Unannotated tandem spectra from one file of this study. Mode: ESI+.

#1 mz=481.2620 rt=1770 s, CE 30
#mass/charge|relative abundance
481.2617|100
481.1688|4

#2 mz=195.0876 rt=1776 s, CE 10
#mass/charge|relative abundance
195.0877|100
176.9719|1
89.0597|1
121.0284|1
177.9672|1
133.0859|1

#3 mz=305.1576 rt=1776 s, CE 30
#mass/charge|relative abundance
305.1570|100
253.8807|7
271.8512|5
259.2420|5
191.8802|3
299.9149|3
281.9049|3
297.9326|2
238.9162|2
279.9213|2
220.9055|2
226.8935|2
179.9846|2
109.1012|2

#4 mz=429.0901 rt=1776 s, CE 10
#mass/charge|relative abundance
429.0894|100
359.0308|10
318.9229|6
208.9532|3
368.8569|3
282.9053|3
326.1281|3
341.0180|2
370.1061|2
404.8771|2
280.8695|2
205.1943|2
230.2624|2
323.2085|2

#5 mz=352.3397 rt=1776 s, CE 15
#mass/charge|relative abundance
329.3240|100
352.3401|72
93.0368|13
311.3148|9
145.1047|7
75.0262|7
114.0663|6
298.2469|5
286.9811|5
343.3393|5
310.8933|5
212.0833|5
283.2761|4
202.1697|4

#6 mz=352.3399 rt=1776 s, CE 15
#mass/charge|relative abundance
329.3237|100
352.3398|64
93.0365|11
311.3128|9
75.0260|6
227.7696|6
316.9181|5
276.2476|5
83.0216|5
297.1690|5
242.9024|5

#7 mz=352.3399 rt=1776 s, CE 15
#mass/charge|relative abundance
329.3239|100
352.3405|65
311.3147|10
93.0368|8
75.0263|6
97.1013|5
324.6877|4
65.0581|4
107.0733|4
263.0089|4
238.0127|4
334.3698|4
303.1714|3
140.9567|3

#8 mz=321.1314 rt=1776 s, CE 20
#mass/charge|relative abundance
321.1319|100
98.9844|8
292.8364|5
275.2352|4
297.8696|4
294.0754|3
275.8544|3
296.2829|3
109.1011|3
203.9764|3
282.9597|3
159.9388|3
51.0646|3
50.9827|3

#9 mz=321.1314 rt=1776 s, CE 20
#mass/charge|relative abundance
321.1319|100
277.0966|9
98.9844|8
297.8669|5
292.8355|5
257.2269|4
162.8331|4
275.8534|4
275.1988|3
174.0820|3
71.9535|3
91.9058|3
152.8284|3
211.8107|2

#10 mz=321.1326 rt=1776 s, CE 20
#mass/charge|relative abundance
321.1318|100
297.8671|8
277.8006|5
233.0696|4
98.9843|4
176.8080|4
303.1961|4
97.8525|4
101.9079|4
136.0697|3
128.9766|3
99.9734|3
112.0096|3
99.0930|3

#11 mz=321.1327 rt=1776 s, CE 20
#mass/charge|relative abundance
321.1317|100
98.9843|8
314.3774|4
294.9141|3
297.8694|3
277.7993|3
303.2337|3
258.1378|3
92.1017|3
85.0650|3
76.0320|2

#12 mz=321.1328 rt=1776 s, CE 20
#mass/charge|relative abundance
321.1318|100
98.9841|5
297.8674|4
310.8467|3
257.2259|3
133.9022|2
249.8059|2
135.1169|2
274.8702|2
278.1110|2
302.7614|2
298.8900|2

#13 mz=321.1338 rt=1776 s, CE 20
#mass/charge|relative abundance
321.1319|100
297.8670|4
292.8355|4
297.8936|3
275.2362|3
257.8425|3
275.2021|3
71.0248|3
171.1222|3
317.2220|3
277.8024|3
79.9636|3
98.9847|3
163.1584|2

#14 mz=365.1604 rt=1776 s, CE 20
#mass/charge|relative abundance
365.1583|100
67.0841|4
295.2738|3
280.8918|3
198.0397|3
282.0024|3
267.2971|3
326.9402|2
61.0398|2
107.0486|2
346.8753|2

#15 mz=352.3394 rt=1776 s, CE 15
#mass/charge|relative abundance
352.3389|100
329.3230|95
303.9823|4
272.2337|4
93.0363|4
310.8941|4
190.8803|4
323.8972|4
94.9538|4
79.0805|4
168.8258|4
133.9393|4
75.0262|3
222.1506|3

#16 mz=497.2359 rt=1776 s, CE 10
#mass/charge|relative abundance
497.2357|100
496.2444|1

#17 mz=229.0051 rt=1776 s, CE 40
#mass/charge|relative abundance
158.9883|100
115.9825|11
208.9452|10
218.9296|9
190.9346|7
168.9727|6
173.0125|5
116.9665|5
56.9650|4
84.9600|4
229.0020|3
200.9190|3
140.9774|3
191.0237|3

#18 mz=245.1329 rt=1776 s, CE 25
#mass/charge|relative abundance
245.1328|100
227.1222|28
216.8911|14
117.0854|13
220.9064|6
234.9008|5
84.9598|3
181.0975|3
191.9269|3
192.9113|2
186.9691|2
167.1009|2
202.8959|2
173.9165|2

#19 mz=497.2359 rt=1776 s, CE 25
#mass/charge|relative abundance
497.2357|100
184.0725|1

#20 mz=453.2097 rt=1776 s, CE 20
#mass/charge|relative abundance
453.2094|100
452.2184|2

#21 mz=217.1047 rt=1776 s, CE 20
#mass/charge|relative abundance
217.1049|100
74.0967|1

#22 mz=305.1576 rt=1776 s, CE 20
#mass/charge|relative abundance
305.1575|100
259.2426|2
253.8810|2

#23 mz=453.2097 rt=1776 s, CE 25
#mass/charge|relative abundance
453.2095|100
452.2184|3

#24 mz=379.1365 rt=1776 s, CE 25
#mass/charge|relative abundance
379.1363|100
266.9583|2
232.9278|2
278.9221|1
248.9473|1
214.9172|1
136.0475|1

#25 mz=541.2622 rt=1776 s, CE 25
#mass/charge|relative abundance
541.2620|100
178.2286|1

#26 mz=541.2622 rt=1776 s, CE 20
#mass/charge|relative abundance
541.2619|100

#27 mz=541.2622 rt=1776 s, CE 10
#mass/charge|relative abundance
541.2619|100

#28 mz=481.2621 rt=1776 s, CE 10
#mass/charge|relative abundance
481.2617|100
178.2284|1

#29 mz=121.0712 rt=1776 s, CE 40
#mass/charge|relative abundance
61.0399|100

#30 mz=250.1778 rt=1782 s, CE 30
#mass/charge|relative abundance
58.0654|100
250.1777|5

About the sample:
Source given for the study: Homo sapiens
Study: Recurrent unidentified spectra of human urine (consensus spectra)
